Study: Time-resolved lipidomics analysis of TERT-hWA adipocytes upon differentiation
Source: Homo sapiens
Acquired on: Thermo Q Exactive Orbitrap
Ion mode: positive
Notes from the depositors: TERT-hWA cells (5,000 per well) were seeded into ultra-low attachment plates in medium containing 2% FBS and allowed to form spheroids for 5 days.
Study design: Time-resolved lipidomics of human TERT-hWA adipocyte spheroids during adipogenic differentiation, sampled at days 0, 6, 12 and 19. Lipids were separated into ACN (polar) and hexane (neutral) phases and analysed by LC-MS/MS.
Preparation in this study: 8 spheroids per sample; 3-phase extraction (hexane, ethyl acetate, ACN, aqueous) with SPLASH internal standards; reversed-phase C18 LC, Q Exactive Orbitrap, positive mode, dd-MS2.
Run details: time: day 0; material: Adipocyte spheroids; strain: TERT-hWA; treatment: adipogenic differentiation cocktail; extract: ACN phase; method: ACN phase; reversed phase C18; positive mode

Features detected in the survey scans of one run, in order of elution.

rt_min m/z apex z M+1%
3.75 306.191 2.7e4 - -
3.75 372.348 2.5e4 - -
3.75 269.175 2.0e4 - -
3.79 578.349 1.3e5 - -
3.79 760.579 1.0e5 - -
3.79 666.435 8.2e4 - -
3.79 356.353 7.6e4 - -
3.79 311.295 4.3e4 - -
3.79 436.262 3.7e4 - -
3.79 486.798 2.6e4 - -
3.84 442.828 3.3e4 - -
3.84 283.226 2.5e4 - -
3.88 716.553 1.4e5 - -
3.88 539.050 9.4e4 - -
3.88 308.207 2.5e4 - -
3.93 438.299 5.2e4 - -
3.93 268.155 2.4e4 - -
3.97 474.379 1.2e5 - -
3.97 384.311 1.0e5 - -
3.97 524.375 9.9e4 - -
3.97 509.699 9.7e4 - -
3.97 344.316 6.8e4 - -
3.97 444.287 4.8e4 - -
3.97 370.369 4.7e4 - -
3.97 275.237 3.5e4 - -
3.97 510.356 3.4e4 - -
3.97 251.164 2.9e4 - -
3.97 284.207 2.9e4 - -
3.97 601.471 2.8e4 - -
4.01 756.033 9.3e4 - -
4.01 440.870 9.2e4 - -
4.01 508.857 6.2e4 - -
4.01 355.282 6.0e4 - -
4.01 548.359 3.9e4 - -
4.01 280.212 3.5e4 - -
4.01 328.248 3.1e4 - -
4.01 401.411 2.8e4 - -
4.01 694.834 2.4e4 - -
4.06 733.519 1.5e5 2 85
4.06 425.267 1.4e5 - -
4.06 447.249 1.4e5 - -
4.06 388.255 3.0e4 - -
4.06 292.212 2.8e4 - -
4.06 538.800 2.7e4 - -
4.06 330.228 2.6e4 - -
4.10 650.440 9.2e4 1 45
4.10 299.258 5.9e4 - -
4.10 357.243 5.5e4 - -
4.10 375.845 2.5e4 - -
4.15 369.384 7.1e4 - -
4.15 323.190 2.7e4 - -
4.19 301.293 3.6e4 - -
4.23 389.209 1.6e5 - -
4.23 384.254 1.1e5 - -
4.23 349.237 3.8e4 - -
4.23 423.291 3.3e4 - -
4.23 676.456 3.3e4 - -
4.23 378.334 3.1e4 - -
4.28 486.359 6.6e4 - -
4.28 428.374 5.3e4 - -
4.28 400.379 5.2e4 - -
4.28 390.249 3.3e4 - -
4.28 360.238 2.7e4 - -
4.32 574.375 1.2e5 - -
4.32 399.395 5.6e4 - -
4.32 326.306 5.2e4 - -
4.32 310.223 3.3e4 - -
4.32 335.256 3.0e4 - -
4.37 371.101 8.2e4 - -
4.37 376.319 6.0e4 - -
4.37 354.337 5.8e4 - -
4.37 352.233 3.1e4 - -
4.37 398.363 2.9e4 - -
4.37 332.243 2.6e4 - -
4.41 427.390 1.4e5 - -
4.41 358.332 8.0e4 - -
4.41 480.427 7.0e4 - -
4.41 385.379 6.6e4 - -
4.41 498.278 2.7e4 - -
4.41 329.158 2.6e4 - -
4.41 399.179 2.3e4 - -
4.45 267.121 2.5e4 - -
4.45 285.131 2.3e4 - -
4.50 441.300 1.0e5 - -
4.50 385.235 8.4e4 - -
4.50 373.070 3.4e4 - -
4.50 442.828 3.0e4 - -
4.50 314.306 2.9e4 - -
4.50 385.154 2.5e4 - -
4.54 391.342 7.7e4 - -
4.54 251.000 2.5e4 - -
4.59 1008.742 8.7e4 - -
4.59 604.791 3.4e4 - -
4.63 964.715 1.4e5 - -
4.63 425.305 1.1e5 - -
4.63 406.245 2.7e4 - -
4.68 347.316 1.2e5 - -
4.68 267.159 3.3e4 - -
4.68 251.127 2.9e4 - -
4.68 294.192 2.8e4 - -
4.68 285.064 2.8e4 - -
4.72 920.689 1.6e5 - -
4.72 363.253 1.4e5 - -
4.72 482.325 1.4e5 - -
4.72 372.347 2.5e4 - -
4.76 386.327 1.3e5 - -
4.76 592.755 7.5e4 - -
4.76 375.067 3.3e4 - -
4.76 316.285 2.7e4 - -
4.76 299.147 2.7e4 - -
4.76 308.207 2.6e4 - -
4.81 577.745 1.2e5 3 90
4.81 325.272 1.0e5 - -
4.81 389.209 7.7e4 - -
4.81 258.170 3.5e4 - -
4.81 278.269 3.4e4 - -
4.81 283.226 3.1e4 - -
4.81 480.389 3.1e4 - -
4.81 564.814 2.6e4 - -
4.81 253.143 2.3e4 - -
4.85 563.070 1.5e5 3 79
4.85 390.196 1.2e5 - -
4.85 364.257 3.2e4 - -
4.85 385.873 3.0e4 - -
4.85 307.304 2.9e4 - -
4.85 376.233 2.9e4 - -
4.85 420.259 2.6e4 - -
4.90 813.574 1.3e5 - -
4.90 488.374 5.5e4 - -
4.90 436.367 4.6e4 - -
4.90 450.380 4.3e4 - -
4.90 340.212 2.9e4 - -
4.90 272.945 2.8e4 - -
4.94 791.561 1.5e5 2 118
4.94 276.119 5.3e4 - -
4.94 430.409 5.0e4 - -
4.94 385.351 4.6e4 - -
4.94 560.872 3.3e4 - -
4.94 332.243 3.0e4 - -
4.94 331.203 2.8e4 - -
4.98 519.044 1.6e5 3 76
5.03 504.368 1.6e5 3 54
5.03 422.304 4.0e4 - -
5.03 268.155 3.8e4 - -
5.07 384.348 1.6e5 - -
5.07 356.280 1.1e5 - -
5.07 911.528 4.5e4 - -
5.07 336.239 3.5e4 - -
5.12 340.394 1.3e5 - -
5.12 406.352 6.1e4 - -
5.12 392.266 4.6e4 - -
5.12 271.227 3.9e4 - -
5.12 620.776 3.7e4 - -
5.12 265.180 3.4e4 - -
5.12 309.283 3.0e4 - -
5.16 429.406 1.4e5 - -
5.16 399.251 6.9e4 - -
5.16 927.503 5.9e4 1 68
5.16 906.573 4.4e4 - -
5.16 328.249 3.5e4 - -
5.16 536.803 3.5e4 - -
5.16 404.265 3.1e4 - -
5.21 377.269 7.7e4 - -
5.21 444.323 5.5e4 - -
5.21 360.851 5.1e4 - -
5.21 479.386 4.9e4 - -
5.21 486.798 4.1e4 - -
5.21 273.139 3.8e4 - -
5.21 283.152 2.7e4 - -
5.25 317.305 1.6e5 - -
5.25 466.330 1.3e5 - -
5.25 399.267 5.0e4 - -
5.25 678.471 4.8e4 - -
5.25 339.288 4.5e4 - -
5.25 341.397 3.8e4 - -
5.25 365.267 3.6e4 - -
5.25 337.314 2.7e4 - -
5.30 362.363 9.6e4 - -
5.30 462.147 5.4e4 - -
5.30 680.481 4.0e4 - -
5.30 310.223 3.9e4 - -
5.30 373.069 3.1e4 - -
5.30 427.246 3.0e4 - -
5.30 276.181 2.8e4 - -
5.34 399.178 3.2e4 - -
5.38 357.300 4.3e4 - -
5.38 442.827 3.1e4 - -
5.43 473.382 6.7e4 - -
5.43 268.155 5.1e4 - -
5.43 334.186 3.4e4 - -
5.43 299.147 3.3e4 - -
5.47 766.779 6.4e4 - -
5.47 374.327 5.5e4 - -
5.47 325.163 2.9e4 - -
5.52 328.321 1.6e5 - -
5.52 524.453 1.4e5 - -
5.52 464.395 3.8e4 - -
5.56 290.867 1.6e5 - -
5.56 276.879 4.4e4 - -
5.56 418.810 3.8e4 - -
5.56 427.283 3.7e4 - -
5.56 314.306 2.8e4 - -
5.60 413.290 7.0e4 - -
5.60 263.082 6.3e4 - -
5.60 672.778 4.1e4 - -
5.60 350.822 3.4e4 - -
5.65 480.426 1.2e5 - -
5.65 819.517 7.5e4 - -
5.65 798.590 5.6e4 - -
5.65 524.395 5.0e4 - -
5.65 379.282 4.9e4 - -
5.65 436.303 4.8e4 - -
5.65 326.254 3.9e4 - -
5.65 293.288 3.6e4 - -
5.69 358.854 1.4e5 - -
5.69 391.306 1.3e5 - -
5.69 453.326 1.2e5 - -
5.69 481.256 1.1e5 - -
5.69 479.392 9.9e4 - -
5.69 478.353 9.3e4 - -
5.69 562.818 9.1e4 - -
5.69 473.322 7.3e4 - -
5.69 391.319 5.6e4 - -
5.69 416.813 5.3e4 - -
5.69 261.149 4.6e4 - -
5.69 390.249 4.5e4 - -
5.69 317.886 3.9e4 - -
5.69 406.244 3.9e4 - -
5.69 252.181 3.8e4 - -
5.69 604.791 3.6e4 - -
5.69 400.233 3.3e4 - -
5.74 546.408 1.4e5 - -
5.74 436.400 1.2e5 - -
5.74 300.217 1.1e5 - -
5.74 276.217 4.8e4 - -
5.74 507.369 4.3e4 - -
5.74 323.189 3.3e4 - -
5.78 420.369 1.4e5 - -
5.78 494.830 1.0e5 - -
5.78 362.327 5.8e4 - -
5.78 536.166 5.8e4 - -
5.78 461.309 5.0e4 - -
5.78 428.839 4.9e4 - -
5.78 258.170 4.8e4 - -
5.78 385.873 4.3e4 - -
5.78 567.892 4.2e4 - -
5.78 427.847 3.9e4 - -
5.78 496.827 3.8e4 - -
5.78 280.212 3.6e4 - -
5.78 453.861 3.0e4 - -
5.83 504.859 1.3e5 - -
5.83 461.364 1.3e5 - -
5.83 472.436 1.2e5 - -
5.83 430.389 1.2e5 - -
5.83 458.421 1.1e5 - -
5.83 444.405 9.7e4 - -
5.83 871.562 8.5e4 - -
5.83 336.238 4.5e4 - -
5.83 283.226 3.7e4 - -
5.83 294.264 3.7e4 - -
5.87 518.376 8.3e4 - -
5.87 630.805 7.3e4 - -
5.87 273.139 4.5e4 - -
5.87 253.216 4.0e4 - -
5.87 262.253 3.9e4 - -
5.92 426.842 1.2e5 - -
5.92 405.300 8.0e4 - -
5.92 359.254 5.6e4 - -
5.92 538.800 3.9e4 - -
5.92 886.769 3.3e4 - -
5.92 399.251 3.3e4 - -
5.96 427.282 5.4e4 - -
5.96 508.857 5.2e4 - -
5.96 1131.618 5.1e4 - -
5.96 533.396 4.1e4 - -
5.96 313.236 3.5e4 - -
5.96 504.322 3.4e4 - -
5.96 564.815 3.0e4 - -
5.96 472.488 2.9e4 - -
6.01 522.312 1.1e5 - -
6.01 1103.624 4.8e4 - -
6.01 606.787 3.4e4 - -
6.01 674.775 3.4e4 - -
6.01 298.311 3.2e4 - -
6.01 381.341 2.9e4 - -
6.01 340.931 2.8e4 - -
6.05 490.345 1.3e5 1 36
6.05 592.403 5.0e4 - -
6.05 371.101 5.0e4 - -
6.05 348.238 3.9e4 - -
6.05 834.766 3.8e4 - -
6.10 640.834 7.8e4 - -
6.10 478.410 7.2e4 - -
6.10 831.575 6.7e4 - -
6.10 547.410 5.7e4 - -
6.10 328.248 3.4e4 - -
6.14 376.342 4.2e4 - -
6.14 325.162 3.6e4 - -
6.19 519.360 1.6e5 1 37
6.19 540.143 6.7e4 - -
6.19 583.295 4.7e4 - -
6.19 552.789 4.2e4 - -
6.19 818.782 4.2e4 - -
6.19 523.314 3.3e4 - -
6.19 308.207 2.8e4 - -
6.23 532.392 1.0e5 - -
6.23 730.246 1.0e5 - -
6.28 967.592 1.3e5 1 52
6.28 684.563 8.5e4 - -
6.28 990.667 6.8e4 1 52
6.28 832.579 3.8e4 - -
6.28 339.142 2.8e4 - -
6.32 962.636 1.7e5 1 66
6.32 327.382 3.4e4 - -
6.32 309.284 2.7e4 - -
6.32 259.152 2.5e4 - -
6.37 482.325 4.2e4 - -
6.37 320.244 3.2e4 - -
6.37 576.845 2.7e4 - -
6.41 640.537 1.0e5 - -
6.41 964.785 3.8e4 - -
6.41 468.891 3.6e4 - -
6.41 702.537 3.2e4 - -
6.41 283.191 2.8e4 - -
6.45 350.822 3.4e4 - -
6.50 531.312 1.6e5 - -
6.50 537.395 7.6e4 - -
6.50 309.131 2.6e4 - -
6.54 596.510 8.8e4 - -
6.59 548.829 7.8e4 - -
6.59 906.827 3.9e4 - -
6.59 492.885 2.7e4 - -
6.63 442.332 1.7e5 1 41
6.63 604.450 1.5e5 - -
6.63 470.364 1.3e5 1 38
6.63 450.337 1.2e5 - -
6.63 278.269 4.0e4 - -
6.63 259.205 3.2e4 - -
6.63 374.254 3.1e4 - -
6.67 425.306 1.1e5 1 31
6.67 552.484 9.1e4 - -
6.67 404.265 3.4e4 - -
6.67 332.243 3.3e4 - -
6.72 399.348 3.2e4 - -
6.76 257.137 3.0e4 - -
6.76 352.248 2.8e4 - -
6.76 368.872 2.7e4 - -
6.76 964.786 2.5e4 - -
6.81 284.186 5.2e4 - -
6.81 606.788 3.0e4 - -
6.81 489.877 2.9e4 - -
6.85 508.458 8.7e4 - -
6.85 323.147 2.9e4 - -
6.85 285.243 2.7e4 - -
6.90 719.854 3.2e4 - -
6.94 471.288 1.4e5 1 34
6.94 360.324 1.1e5 - -
6.94 618.452 6.8e4 - -
6.98 682.807 7.8e4 - -
6.98 684.804 4.8e4 - -
6.98 330.228 3.5e4 - -
6.98 290.160 3.3e4 - -
6.98 349.061 3.3e4 - -
7.03 464.431 9.3e4 - -
7.03 509.325 6.4e4 - -
7.03 484.801 5.1e4 - -
7.03 369.189 3.1e4 - -
7.07 326.342 1.1e5 - -
7.07 290.196 8.1e4 - -
7.07 350.218 6.0e4 - -
7.07 292.212 4.0e4 - -
7.07 340.212 3.8e4 - -
7.07 294.192 3.4e4 - -
7.07 314.233 3.1e4 - -
7.07 392.266 3.1e4 - -
7.07 284.222 2.9e4 - -
7.07 319.285 2.6e4 - -
7.12 580.229 1.4e5 1 50
7.12 448.400 5.6e4 - -
7.12 393.288 4.6e4 - -
7.12 536.803 4.3e4 - -
7.12 360.238 3.9e4 - -
7.12 406.244 3.7e4 - -
7.12 538.800 3.5e4 - -
7.12 408.260 3.3e4 - -
7.12 467.315 3.2e4 - -
7.12 308.207 3.1e4 - -
7.12 366.264 2.8e4 - -
7.12 288.254 2.8e4 - -
7.16 573.851 6.5e4 - -
7.16 371.101 4.6e4 - -
7.16 759.503 3.9e4 - -
7.16 445.332 3.4e4 - -
7.16 323.191 3.2e4 - -
7.16 358.332 3.1e4 - -
7.20 688.763 3.1e4 - -
7.20 340.358 2.9e4 - -
7.20 326.269 2.4e4 - -
7.25 710.491 1.3e5 - -
7.25 420.405 8.9e4 - -
